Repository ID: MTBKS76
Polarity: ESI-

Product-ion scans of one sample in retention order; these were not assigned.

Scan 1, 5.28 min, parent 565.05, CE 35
517.75 (1.3%); 428.77 (1.7%); 402.97 (2.1%); 390.70 (1.4%); 384.95 (1.2%); 324.01 (10.7%); 322.94 (100.0%); 241.00 (1.0%); 210.99 (2.7%)

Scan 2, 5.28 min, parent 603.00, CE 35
584.85 (25.4%); 561.03 (10.7%); 559.90 (47.9%); 518.53 (25.5%); 482.90 (29.9%); 469.93 (7.1%); 468.75 (11.5%); 466.57 (37.0%); 446.60 (8.6%); 440.91 (29.4%); 428.67 (8.5%); 376.91 (5.5%); 324.05 (10.3%); 323.00 (100.0%)

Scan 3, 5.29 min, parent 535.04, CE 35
516.86 (1.7%); 450.59 (24.6%); 436.82 (1.3%); 402.95 (2.3%); 398.86 (2.9%); 396.86 (1.2%); 384.96 (1.2%); 362.08 (1.7%); 324.10 (1.5%); 322.93 (100.0%); 210.98 (1.7%)

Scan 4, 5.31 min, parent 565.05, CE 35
482.74 (2.7%); 480.55 (1.2%); 430.79 (3.5%); 428.64 (9.3%); 402.97 (2.1%); 390.80 (2.3%); 385.07 (1.5%); 324.08 (8.5%); 322.98 (100.0%); 210.88 (2.2%)

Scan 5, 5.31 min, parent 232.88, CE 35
186.79 (5.7%); 97.92 (1.3%); 96.92 (100.0%)

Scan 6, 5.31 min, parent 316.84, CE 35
271.82 (1.4%); 270.77 (100.0%); 232.85 (12.2%)

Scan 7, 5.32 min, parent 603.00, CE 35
584.86 (8.4%); 560.86 (2.7%); 559.89 (16.7%); 518.63 (15.9%); 504.68 (5.1%); 482.86 (10.5%); 468.65 (14.4%); 467.65 (2.8%); 466.62 (100.0%); 446.73 (7.8%); 440.83 (8.6%); 428.67 (9.7%); 324.10 (3.4%); 323.00 (33.1%)

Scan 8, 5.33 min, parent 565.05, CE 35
517.58 (2.2%); 482.68 (6.6%); 482.03 (1.2%); 480.60 (3.2%); 430.56 (6.8%); 428.71 (16.0%); 408.88 (2.4%); 402.96 (1.6%); 390.79 (3.5%); 324.13 (9.5%); 322.96 (100.0%); 241.02 (1.1%); 210.88 (2.0%)

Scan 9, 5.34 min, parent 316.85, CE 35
270.73 (100.0%); 232.90 (11.3%)

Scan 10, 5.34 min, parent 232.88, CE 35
186.84 (9.0%); 97.86 (1.5%); 96.82 (100.0%)

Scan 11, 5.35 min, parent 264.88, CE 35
218.73 (50.8%); 180.86 (100.0%); 113.02 (1.2%); 96.98 (1.6%)

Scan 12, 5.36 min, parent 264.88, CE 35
218.73 (52.3%); 181.87 (1.3%); 180.81 (100.0%); 113.00 (2.1%); 96.82 (1.2%)

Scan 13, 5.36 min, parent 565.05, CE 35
517.60 (13.0%); 482.57 (7.4%); 480.56 (10.4%); 479.75 (5.0%); 478.55 (5.3%); 430.74 (1.6%); 428.64 (11.6%); 403.01 (1.4%); 390.77 (1.9%); 384.96 (2.0%); 324.09 (7.0%); 322.98 (100.0%); 241.10 (1.8%); 210.97 (2.6%)

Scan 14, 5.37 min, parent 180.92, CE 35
113.01 (2.7%); 96.85 (100.0%)

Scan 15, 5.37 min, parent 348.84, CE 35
330.03 (5.6%); 305.07 (6.8%); 304.04 (73.3%); 303.04 (4.9%); 264.75 (100.0%); 250.95 (8.6%); 210.93 (5.0%); 206.98 (49.1%); 180.75 (5.6%); 175.99 (40.3%); 174.07 (5.6%); 173.01 (20.9%); 154.04 (8.1%); 131.16 (6.7%)

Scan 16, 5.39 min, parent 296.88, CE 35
212.68 (43.0%); 129.93 (1.3%); 128.82 (100.0%)

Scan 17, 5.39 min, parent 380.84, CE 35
297.59 (1.6%); 296.56 (100.0%); 270.07 (1.9%); 267.98 (1.2%); 212.85 (3.5%); 128.95 (1.6%)

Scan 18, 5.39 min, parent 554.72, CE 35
470.45 (100.0%); 468.43 (3.5%); 443.97 (1.8%); 386.70 (1.3%); 384.57 (1.1%); 380.04 (2.3%); 377.91 (1.8%); 372.81 (1.0%)

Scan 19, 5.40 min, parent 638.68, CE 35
592.56 (2.0%); 590.39 (1.7%); 555.46 (2.2%); 554.45 (100.0%); 553.77 (44.0%); 552.74 (20.2%); 551.96 (14.3%); 550.52 (2.0%); 476.16 (3.2%); 470.51 (12.7%); 466.67 (8.4%); 464.77 (3.1%); 457.94 (10.9%); 259.09 (2.8%)

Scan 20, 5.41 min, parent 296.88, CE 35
212.73 (41.8%); 129.95 (1.7%); 128.90 (100.0%)

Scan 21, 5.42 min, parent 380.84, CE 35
297.72 (2.3%); 296.58 (100.0%); 212.81 (2.6%); 128.99 (2.2%)

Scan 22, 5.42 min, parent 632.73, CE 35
586.65 (2.9%); 585.83 (1.0%); 572.54 (4.1%); 568.59 (1.0%); 549.35 (2.5%); 548.26 (100.0%); 546.55 (5.5%); 545.81 (1.1%); 526.35 (3.5%); 496.46 (1.2%); 470.51 (2.3%); 464.42 (27.2%); 380.50 (7.8%); 332.90 (1.2%)

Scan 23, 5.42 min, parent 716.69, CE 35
670.53 (10.6%); 656.22 (5.3%); 633.62 (5.5%); 632.50 (100.0%); 631.80 (71.9%); 630.51 (30.4%); 629.86 (12.0%); 609.78 (5.0%); 580.38 (6.7%); 550.44 (24.2%); 548.37 (48.0%); 547.76 (9.5%); 464.45 (10.2%); 380.49 (5.0%)

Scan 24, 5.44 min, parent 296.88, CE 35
212.68 (40.3%); 128.79 (100.0%)

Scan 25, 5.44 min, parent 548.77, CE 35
488.65 (2.0%); 465.23 (1.1%); 464.34 (100.0%); 462.67 (1.0%); 428.74 (1.6%); 386.61 (1.7%); 380.51 (47.0%); 296.69 (5.0%)

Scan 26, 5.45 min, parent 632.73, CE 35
586.56 (3.2%); 572.47 (2.6%); 568.53 (1.1%); 549.31 (1.4%); 548.30 (100.0%); 546.67 (2.6%); 546.02 (1.2%); 526.42 (1.9%); 470.56 (1.7%); 464.42 (30.0%); 380.52 (7.9%); 296.76 (1.2%)

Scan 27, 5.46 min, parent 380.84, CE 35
297.59 (2.5%); 296.59 (100.0%); 212.81 (2.7%); 128.95 (1.5%)

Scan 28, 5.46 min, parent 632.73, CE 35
586.50 (2.3%); 572.64 (1.7%); 549.48 (2.7%); 548.33 (100.0%); 546.72 (1.2%); 470.60 (1.5%); 464.36 (33.1%); 380.59 (6.8%); 296.73 (1.1%)

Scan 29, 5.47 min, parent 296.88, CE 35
213.73 (1.3%); 212.70 (42.9%); 129.92 (2.0%); 128.82 (100.0%)

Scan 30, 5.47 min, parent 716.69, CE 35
670.64 (3.3%); 669.73 (3.3%); 633.59 (4.9%); 632.34 (100.0%); 631.60 (17.5%); 630.62 (13.5%); 629.89 (8.5%); 628.57 (2.1%); 580.18 (2.9%); 550.48 (7.1%); 548.41 (56.0%); 464.47 (9.1%); 463.86 (1.9%); 380.50 (8.4%)

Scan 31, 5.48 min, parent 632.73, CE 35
586.68 (1.1%); 572.52 (1.4%); 549.34 (1.4%); 548.38 (100.0%); 547.77 (8.1%); 546.69 (2.2%); 526.48 (1.3%); 464.35 (32.9%); 380.43 (8.9%); 296.67 (1.7%)

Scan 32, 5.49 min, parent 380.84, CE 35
297.64 (3.1%); 296.62 (100.0%); 212.75 (4.2%); 128.88 (1.5%)

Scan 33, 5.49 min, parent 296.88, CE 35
212.68 (39.3%); 129.89 (1.6%); 128.90 (100.0%)

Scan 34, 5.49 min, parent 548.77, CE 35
502.80 (1.5%); 464.38 (100.0%); 463.67 (11.7%); 380.52 (56.0%); 296.70 (4.7%)

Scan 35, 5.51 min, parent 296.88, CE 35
213.80 (1.4%); 212.69 (39.5%); 129.98 (1.2%); 128.88 (100.0%)

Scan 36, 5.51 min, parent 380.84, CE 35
297.63 (1.6%); 296.58 (100.0%); 212.78 (3.1%); 129.04 (1.8%)

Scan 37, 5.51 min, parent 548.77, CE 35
502.88 (1.1%); 502.02 (1.1%); 464.36 (100.0%); 462.60 (1.9%); 380.51 (50.5%); 296.71 (3.4%)

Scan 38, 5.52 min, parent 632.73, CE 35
586.80 (3.0%); 585.67 (1.8%); 584.55 (1.2%); 549.30 (4.6%); 548.25 (100.0%); 546.45 (12.1%); 544.67 (1.2%); 465.53 (1.8%); 464.39 (33.4%); 380.51 (7.8%)

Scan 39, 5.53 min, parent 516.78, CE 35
498.73 (8.7%); 498.07 (10.0%); 472.91 (4.3%); 471.77 (3.8%); 470.95 (15.7%); 468.73 (3.0%); 434.79 (4.5%); 433.79 (8.0%); 432.76 (100.0%); 431.87 (25.7%); 430.83 (43.1%); 428.79 (5.2%); 350.05 (2.9%); 244.64 (3.0%)

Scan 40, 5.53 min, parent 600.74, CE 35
582.61 (33.2%); 581.70 (6.7%); 552.72 (9.1%); 541.38 (1.3%); 526.59 (1.3%); 517.58 (1.9%); 516.51 (59.7%); 514.54 (100.0%); 512.70 (7.3%); 500.82 (6.5%); 463.19 (2.0%); 426.88 (1.1%); 342.13 (1.5%)

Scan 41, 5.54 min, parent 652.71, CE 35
634.72 (3.4%); 633.96 (1.4%); 632.80 (3.8%); 629.48 (1.2%); 606.71 (2.0%); 604.55 (3.1%); 569.55 (1.9%); 568.53 (100.0%); 567.61 (9.7%); 566.52 (64.8%); 564.54 (1.2%); 340.98 (2.1%)

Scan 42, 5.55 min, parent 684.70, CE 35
666.56 (6.6%); 665.41 (4.5%); 664.51 (9.4%); 662.49 (1.3%); 661.39 (2.0%); 638.47 (4.6%); 637.57 (2.0%); 636.48 (17.0%); 622.36 (3.3%); 601.51 (3.1%); 600.45 (63.0%); 599.46 (11.6%); 598.44 (100.0%); 514.56 (2.6%)

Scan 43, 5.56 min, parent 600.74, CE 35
583.50 (2.6%); 582.50 (10.8%); 580.56 (2.7%); 555.23 (2.5%); 554.09 (6.6%); 552.61 (7.7%); 517.77 (3.1%); 516.70 (64.5%); 515.77 (17.5%); 514.52 (100.0%); 512.41 (3.7%); 501.07 (11.6%); 383.18 (2.3%); 341.09 (4.0%)

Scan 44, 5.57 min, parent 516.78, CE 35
499.84 (26.0%); 498.72 (37.3%); 496.89 (4.0%); 481.86 (5.9%); 471.72 (14.6%); 471.04 (5.2%); 470.43 (31.8%); 458.67 (4.6%); 433.81 (19.7%); 432.80 (100.0%); 431.64 (15.5%); 430.65 (17.5%); 419.30 (4.2%); 264.43 (5.2%)

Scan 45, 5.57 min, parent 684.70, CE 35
667.64 (1.8%); 666.64 (4.9%); 664.73 (3.6%); 638.50 (7.1%); 637.63 (6.2%); 636.44 (10.0%); 601.65 (4.9%); 600.49 (68.0%); 599.46 (15.6%); 598.41 (100.0%); 551.81 (1.2%); 514.74 (1.7%); 512.88 (4.7%); 341.04 (1.2%)

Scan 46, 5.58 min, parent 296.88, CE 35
213.86 (1.0%); 212.79 (38.4%); 129.84 (1.2%); 128.83 (100.0%)

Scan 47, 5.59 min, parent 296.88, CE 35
213.84 (1.5%); 212.64 (39.1%); 129.89 (1.3%); 128.82 (100.0%)

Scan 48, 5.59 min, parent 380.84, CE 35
361.90 (1.6%); 340.76 (1.2%); 297.67 (2.7%); 296.60 (100.0%); 245.05 (1.1%); 212.79 (6.6%); 128.80 (2.4%)

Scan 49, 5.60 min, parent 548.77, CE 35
531.86 (54.3%); 530.71 (12.2%); 529.83 (11.9%); 503.21 (52.7%); 502.56 (53.0%); 500.66 (12.1%); 465.62 (50.6%); 464.61 (100.0%); 463.85 (32.0%); 462.63 (45.3%); 417.70 (11.7%); 381.42 (10.4%); 380.37 (31.7%); 376.80 (9.3%)

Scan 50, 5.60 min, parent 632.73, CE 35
614.73 (10.3%); 586.76 (43.0%); 585.77 (34.9%); 584.53 (47.6%); 549.80 (9.9%); 548.61 (79.4%); 547.65 (29.6%); 546.63 (100.0%); 544.70 (8.6%); 527.86 (11.4%); 499.83 (7.6%); 498.79 (8.4%); 462.64 (14.1%); 460.64 (16.2%)

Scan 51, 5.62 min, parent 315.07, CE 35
296.93 (3.0%); 230.92 (4.7%); 229.95 (3.3%); 228.93 (3.5%); 146.03 (5.0%); 144.98 (100.0%); 131.96 (47.9%); 130.97 (63.1%); 128.09 (1.6%); 127.00 (7.2%); 115.01 (1.8%); 113.96 (2.0%); 112.97 (7.9%); 108.98 (1.6%)

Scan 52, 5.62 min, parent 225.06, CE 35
179.90 (4.3%); 178.98 (100.0%)

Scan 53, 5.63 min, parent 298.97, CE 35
281.98 (8.2%); 281.10 (35.4%); 280.07 (30.9%); 239.98 (3.5%); 214.99 (100.0%); 214.20 (17.9%); 184.92 (5.6%); 145.08 (42.1%); 132.05 (4.8%); 130.98 (51.3%); 128.86 (4.2%); 118.90 (6.5%); 117.96 (8.5%); 112.98 (17.2%)

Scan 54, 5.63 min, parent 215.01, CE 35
152.96 (3.9%); 140.03 (3.2%); 131.92 (34.0%); 130.90 (100.0%); 129.01 (1.0%)

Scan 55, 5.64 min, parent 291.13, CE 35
144.96 (100.0%); 127.01 (1.2%)

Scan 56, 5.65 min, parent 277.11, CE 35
258.87 (4.8%); 240.85 (2.6%); 240.07 (4.4%); 238.91 (2.7%); 233.10 (4.0%); 231.88 (4.6%); 230.55 (2.6%); 214.80 (2.4%); 187.87 (2.7%); 144.95 (100.0%); 132.99 (4.7%); 132.00 (4.5%); 130.93 (99.5%); 96.95 (6.2%)

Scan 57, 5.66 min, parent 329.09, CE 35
311.04 (1.6%); 145.95 (5.1%); 144.94 (100.0%); 128.05 (1.9%); 126.97 (8.4%); 109.03 (1.3%)

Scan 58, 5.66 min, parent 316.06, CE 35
298.03 (1.6%); 280.88 (1.8%); 225.04 (30.8%); 206.98 (3.4%); 164.97 (7.4%); 153.00 (3.4%); 146.10 (1.8%); 145.06 (26.8%); 132.99 (3.9%); 131.93 (100.0%); 130.95 (13.9%); 127.00 (2.7%); 124.98 (1.9%); 115.02 (3.4%)

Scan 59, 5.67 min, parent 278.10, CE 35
259.02 (1.2%); 242.87 (2.2%); 241.10 (7.4%); 238.99 (8.3%); 234.98 (2.5%); 232.92 (2.4%); 148.86 (1.4%); 146.08 (6.2%); 145.01 (100.0%); 131.97 (55.1%); 130.99 (84.3%); 112.94 (1.4%); 96.87 (62.9%); 92.86 (1.9%)

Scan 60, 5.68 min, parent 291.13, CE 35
242.01 (15.6%); 144.92 (100.0%); 110.89 (5.3%)

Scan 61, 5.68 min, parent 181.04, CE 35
146.08 (1.6%); 145.00 (100.0%)

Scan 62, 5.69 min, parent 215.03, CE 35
199.51 (3.0%); 196.86 (4.7%); 178.90 (100.0%); 170.93 (4.8%); 161.03 (10.5%); 153.05 (5.6%); 139.97 (10.3%); 132.05 (23.0%); 131.07 (44.4%); 118.97 (9.2%); 96.87 (7.5%)

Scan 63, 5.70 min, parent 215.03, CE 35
197.08 (2.9%); 196.47 (2.3%); 179.03 (100.0%); 161.12 (2.9%); 160.46 (5.2%); 155.21 (3.3%); 153.05 (7.0%); 149.13 (2.9%); 143.05 (1.7%); 118.99 (5.6%); 113.33 (3.5%); 101.02 (4.5%); 97.01 (2.5%)

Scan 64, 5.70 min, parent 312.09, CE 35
293.96 (2.3%); 178.94 (1.2%); 150.96 (1.3%); 145.13 (1.4%); 131.92 (100.0%); 131.03 (14.0%)

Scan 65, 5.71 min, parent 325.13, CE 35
144.98 (100.0%); 127.01 (4.7%); 108.96 (1.2%)

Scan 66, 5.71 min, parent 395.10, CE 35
377.91 (11.8%); 377.01 (25.8%); 375.93 (13.3%); 321.95 (8.1%); 320.19 (11.4%); 305.04 (11.6%); 298.14 (8.1%); 260.26 (12.1%); 259.03 (66.2%); 203.05 (6.8%); 194.95 (62.4%); 176.74 (11.1%); 146.04 (24.3%); 145.05 (100.0%)

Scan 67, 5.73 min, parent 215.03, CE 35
178.90 (100.0%); 162.08 (3.7%); 160.87 (13.5%); 154.94 (2.5%); 125.12 (2.5%); 114.96 (4.3%); 113.17 (1.5%); 89.18 (3.6%)

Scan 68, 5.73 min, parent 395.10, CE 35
377.96 (8.2%); 319.19 (6.9%); 296.90 (7.1%); 295.81 (10.3%); 288.00 (20.7%); 283.91 (8.6%); 258.96 (13.8%); 248.85 (12.1%); 219.89 (11.5%); 194.91 (30.3%); 184.27 (7.5%); 146.07 (35.2%); 145.11 (100.0%); 127.94 (10.5%)

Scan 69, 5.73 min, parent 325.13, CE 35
144.98 (100.0%); 126.98 (4.8%)

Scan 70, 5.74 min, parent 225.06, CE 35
178.88 (100.0%)

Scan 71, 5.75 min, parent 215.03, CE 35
180.07 (4.5%); 178.95 (100.0%); 160.81 (5.6%); 149.00 (1.8%); 130.76 (1.3%); 119.01 (2.5%); 113.79 (1.4%); 100.97 (1.1%); 90.08 (3.1%); 88.82 (1.3%)

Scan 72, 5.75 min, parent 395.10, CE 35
377.83 (11.6%); 377.02 (15.1%); 375.95 (9.0%); 350.83 (9.2%); 343.95 (9.0%); 295.46 (17.0%); 275.14 (18.9%); 259.22 (10.0%); 246.83 (13.8%); 202.18 (8.1%); 195.06 (11.0%); 145.98 (100.0%); 144.85 (25.1%); 128.04 (17.4%)

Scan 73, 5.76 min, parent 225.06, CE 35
178.94 (100.0%)

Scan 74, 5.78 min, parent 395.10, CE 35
376.73 (5.9%); 375.93 (3.9%); 348.82 (6.0%); 332.12 (5.3%); 330.98 (12.7%); 305.88 (9.9%); 273.86 (5.5%); 256.10 (4.0%); 215.02 (100.0%); 193.11 (5.6%); 180.28 (3.9%); 171.98 (4.6%); 160.65 (5.6%); 146.11 (8.7%)

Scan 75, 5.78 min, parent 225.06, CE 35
178.87 (100.0%)

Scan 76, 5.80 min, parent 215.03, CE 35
180.04 (6.3%); 178.95 (100.0%); 160.92 (6.1%); 142.85 (2.4%); 86.94 (1.0%)

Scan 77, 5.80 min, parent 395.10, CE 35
377.12 (2.1%); 376.19 (1.4%); 365.01 (1.1%); 330.96 (1.5%); 300.09 (1.1%); 288.07 (1.3%); 272.12 (1.8%); 257.94 (1.1%); 246.91 (1.9%); 214.99 (100.0%); 196.15 (1.4%); 172.00 (1.8%)

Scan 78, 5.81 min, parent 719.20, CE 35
377.01 (100.0%); 341.10 (9.9%)

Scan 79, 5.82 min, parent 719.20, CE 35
377.00 (100.0%); 340.98 (10.3%)

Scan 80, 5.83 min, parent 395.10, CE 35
376.89 (14.6%); 376.07 (13.8%); 335.21 (21.0%); 332.45 (14.0%); 331.24 (20.0%); 317.89 (15.4%); 304.07 (13.7%); 298.11 (7.8%); 275.08 (24.0%); 273.53 (12.4%); 272.07 (35.4%); 215.08 (100.0%); 172.26 (9.3%); 128.00 (7.8%)

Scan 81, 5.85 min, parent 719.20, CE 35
376.94 (100.0%); 341.11 (9.4%)

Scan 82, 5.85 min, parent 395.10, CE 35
378.02 (2.2%); 358.02 (1.3%); 335.25 (2.5%); 304.93 (5.3%); 275.12 (1.6%); 274.25 (2.9%); 273.15 (6.1%); 272.15 (1.6%); 260.17 (1.5%); 259.14 (1.3%); 255.07 (1.9%); 214.99 (100.0%); 211.04 (1.4%); 202.12 (1.4%)

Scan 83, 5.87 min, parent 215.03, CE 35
180.02 (6.1%); 178.88 (100.0%); 161.03 (4.7%); 142.90 (3.0%); 131.00 (1.4%); 118.94 (1.1%)

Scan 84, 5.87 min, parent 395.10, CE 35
377.82 (3.4%); 376.85 (3.8%); 375.97 (5.6%); 358.77 (3.2%); 339.10 (2.7%); 332.29 (4.1%); 305.01 (5.9%); 294.48 (2.7%); 273.88 (4.4%); 273.16 (3.8%); 255.96 (3.4%); 255.19 (2.9%); 214.95 (100.0%); 173.01 (2.8%)

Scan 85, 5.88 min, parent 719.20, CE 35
376.98 (100.0%); 341.03 (9.4%)

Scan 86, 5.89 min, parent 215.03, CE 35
180.01 (6.6%); 178.92 (100.0%); 161.05 (4.1%); 142.93 (3.4%); 119.05 (1.8%)

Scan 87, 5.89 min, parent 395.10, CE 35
377.07 (46.4%); 322.30 (18.3%); 318.96 (19.8%); 307.96 (21.1%); 306.08 (79.0%); 305.05 (25.3%); 298.05 (31.5%); 288.19 (15.9%); 275.10 (15.7%); 272.14 (21.2%); 252.89 (23.1%); 246.97 (13.5%); 215.94 (18.2%); 214.95 (100.0%)

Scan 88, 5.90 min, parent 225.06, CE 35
178.87 (100.0%)

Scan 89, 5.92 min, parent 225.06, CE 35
206.00 (1.0%); 178.90 (100.0%)

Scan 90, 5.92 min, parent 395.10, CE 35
378.00 (38.5%); 376.86 (82.5%); 375.86 (68.5%); 334.31 (31.2%); 331.94 (48.0%); 305.08 (100.0%); 298.04 (32.6%); 288.19 (35.6%); 275.11 (52.9%); 274.16 (42.2%); 259.05 (43.3%); 254.12 (46.4%); 252.23 (37.4%); 171.79 (37.3%)

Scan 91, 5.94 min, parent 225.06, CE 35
206.04 (1.4%); 178.92 (100.0%)
